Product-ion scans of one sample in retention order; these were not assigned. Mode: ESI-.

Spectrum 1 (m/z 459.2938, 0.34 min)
(459.2884, 100) (435.2497, 2) (435.0973, 9) (374.1918, 2) (373.2004, 2) (373.1759, 2) (371.1429, 4) (265.1459, 2) (255.2280, 2) (235.1141, 2) (179.0341, 6) (179.0002, 4) (146.9666, 6) (61.9930, 2) (61.9864, 4)

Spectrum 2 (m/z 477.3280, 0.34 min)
(460.2948, 12) (459.3366, 6) (459.2794, 100) (374.1728, 6) (373.1759, 6) (249.1143, 6) (235.0990, 30) (221.0860, 91) (207.0647, 6) (194.9340, 6) (193.0552, 12) (179.0378, 6) (146.9683, 24) (96.9566, 6) (80.9657, 12) (79.9549, 6) (61.9864, 18)

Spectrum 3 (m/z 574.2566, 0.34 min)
(574.2489, 6) (489.2768, 11) (489.2551, 22) (477.3040, 11) (459.2764, 22) (368.1119, 6) (368.0822, 37) (283.1107, 100) (249.0943, 6) (235.1055, 11) (221.0902, 17)

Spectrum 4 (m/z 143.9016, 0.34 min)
(79.9612, 25) (61.9886, 100) (45.9963, 25)

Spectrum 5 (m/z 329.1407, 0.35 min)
(329.1404, 58) (249.1853, 58) (234.1606, 58) (234.0703, 29) (181.9962, 72) (179.9924, 29) (150.0143, 14) (149.0521, 14) (148.0212, 14) (145.8987, 29) (81.9537, 43) (79.9574, 100) (65.9382, 29) (63.9499, 29) (61.9875, 29)

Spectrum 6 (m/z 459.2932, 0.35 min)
(459.2884, 100) (421.2894, 1) (421.2519, 1) (421.2173, 9) (337.1988, 3) (231.9383, 1) (227.1293, 1) (179.0303, 1) (146.9683, 4) (98.9607, 1) (80.9683, 8)

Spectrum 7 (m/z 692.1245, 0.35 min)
(692.1161, 100) (689.9221, 1) (460.2917, 1) (459.2884, 3)

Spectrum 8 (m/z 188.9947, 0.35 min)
(115.0198, 5) (109.0298, 79) (108.0227, 5) (107.0522, 100) (81.9600, 5) (79.9549, 8)

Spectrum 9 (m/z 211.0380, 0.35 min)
(211.0344, 75) (180.0338, 25) (164.0282, 25) (151.0263, 25) (135.0115, 50) (134.0272, 25) (129.0860, 25) (123.0456, 50) (120.9705, 25) (109.0606, 25) (109.0298, 100) (108.0533, 25) (108.0285, 25) (107.0493, 50) (61.9864, 25)

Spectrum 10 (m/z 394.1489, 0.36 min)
(349.2564, 10) (349.2458, 44) (312.1754, 7) (310.1701, 7) (309.1786, 100) (293.1783, 17) (265.1436, 17) (187.0100, 7) (116.9279, 7) (96.9580, 14) (61.9886, 10)

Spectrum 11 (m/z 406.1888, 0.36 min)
(395.1540, 7) (394.2830, 7) (394.2579, 14) (349.2380, 7) (321.2071, 100) (321.1668, 7) (320.2106, 7) (309.1687, 36) (295.1689, 7) (293.1951, 14) (293.1783, 29) (265.1413, 14) (265.1276, 7) (146.9649, 7) (116.9309, 14) (96.9594, 21) (79.9536, 7) (61.9886, 14) (59.0095, 7)

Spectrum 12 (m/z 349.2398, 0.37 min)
(337.2039, 100) (337.0517, 9) (265.1505, 41) (96.9594, 22)

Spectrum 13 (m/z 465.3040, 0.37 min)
(465.3006, 100) (96.9594, 8)

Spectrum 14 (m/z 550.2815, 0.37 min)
(550.2742, 9) (474.2788, 8) (473.2848, 100) (465.3036, 17)

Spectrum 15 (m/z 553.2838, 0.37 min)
(550.2841, 7) (473.2757, 33) (465.3006, 16) (266.1513, 4) (265.1505, 100) (96.9580, 4)

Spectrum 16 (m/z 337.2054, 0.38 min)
(337.2014, 100) (309.1711, 47) (96.9608, 48) (79.9574, 6)

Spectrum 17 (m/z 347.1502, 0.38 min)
(340.2011, 5) (339.1988, 100) (337.2014, 17) (265.1482, 95) (183.0155, 6) (96.9566, 37)

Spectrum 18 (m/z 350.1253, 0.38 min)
(265.1482, 100) (96.9580, 22)

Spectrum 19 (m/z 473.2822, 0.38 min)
(473.2787, 100) (425.2499, 1)

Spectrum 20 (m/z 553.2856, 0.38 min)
(474.2819, 5) (473.2818, 100) (265.1459, 8)

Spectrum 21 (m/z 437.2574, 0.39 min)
(426.2589, 5) (425.2528, 100) (353.1932, 19) (339.2066, 4) (283.2668, 14) (152.9856, 9) (96.9636, 4)

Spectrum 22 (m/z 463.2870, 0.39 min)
(463.2871, 100) (437.2982, 9) (437.2718, 9) (437.2513, 14) (425.2614, 38) (381.2456, 14) (381.2182, 9) (353.1985, 18) (339.2040, 14) (325.1781, 5) (309.1859, 5) (293.1710, 5) (283.2621, 18) (283.2479, 9) (235.0990, 9) (221.0860, 5) (178.9984, 5) (152.9804, 5) (146.9580, 5) (96.9580, 28) (79.9587, 5) (61.9864, 9)

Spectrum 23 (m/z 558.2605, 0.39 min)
(489.2706, 13) (474.2819, 10) (474.2666, 7) (473.2818, 100) (463.2690, 7) (339.1962, 10) (283.1107, 95) (265.1390, 7)

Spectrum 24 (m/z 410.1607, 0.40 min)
(397.2237, 100) (339.1937, 11) (325.1832, 36)

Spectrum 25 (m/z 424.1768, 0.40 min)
(340.2089, 4) (339.1937, 100) (61.9897, 4)

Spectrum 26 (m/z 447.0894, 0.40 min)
(447.0873, 100) (429.0804, 4) (425.2499, 8) (423.2789, 3) (354.0520, 3) (353.0507, 6) (340.1907, 3) (339.1962, 34) (156.9985, 32) (93.0400, 3) (93.0345, 5)

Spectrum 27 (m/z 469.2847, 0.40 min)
(469.2796, 100) (452.0598, 1) (451.0386, 1) (448.1010, 1) (447.0962, 9) (425.2499, 1) (353.0322, 1) (339.1962, 2) (325.1882, 1) (325.1730, 1) (156.9950, 2) (96.9580, 2) (93.0318, 1) (79.9549, 1) (61.9897, 1)

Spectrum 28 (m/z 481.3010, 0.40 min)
(481.2939, 100) (470.2786, 4) (469.2888, 78) (447.0873, 4) (397.2209, 5) (339.1988, 4) (96.9580, 10)

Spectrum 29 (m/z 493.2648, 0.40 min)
(493.2602, 47) (486.2976, 8) (486.2790, 10) (485.2787, 100) (481.3062, 4)

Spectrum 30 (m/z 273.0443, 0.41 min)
(273.0403, 15) (216.9748, 8) (193.1079, 8) (193.0825, 100) (179.9961, 19) (143.8995, 11) (137.0239, 49) (96.9553, 11) (80.9670, 8) (79.9574, 15) (63.9431, 11)

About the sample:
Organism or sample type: Homo sapiens
MS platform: ABI Sciex 6600 TripleTOF
Study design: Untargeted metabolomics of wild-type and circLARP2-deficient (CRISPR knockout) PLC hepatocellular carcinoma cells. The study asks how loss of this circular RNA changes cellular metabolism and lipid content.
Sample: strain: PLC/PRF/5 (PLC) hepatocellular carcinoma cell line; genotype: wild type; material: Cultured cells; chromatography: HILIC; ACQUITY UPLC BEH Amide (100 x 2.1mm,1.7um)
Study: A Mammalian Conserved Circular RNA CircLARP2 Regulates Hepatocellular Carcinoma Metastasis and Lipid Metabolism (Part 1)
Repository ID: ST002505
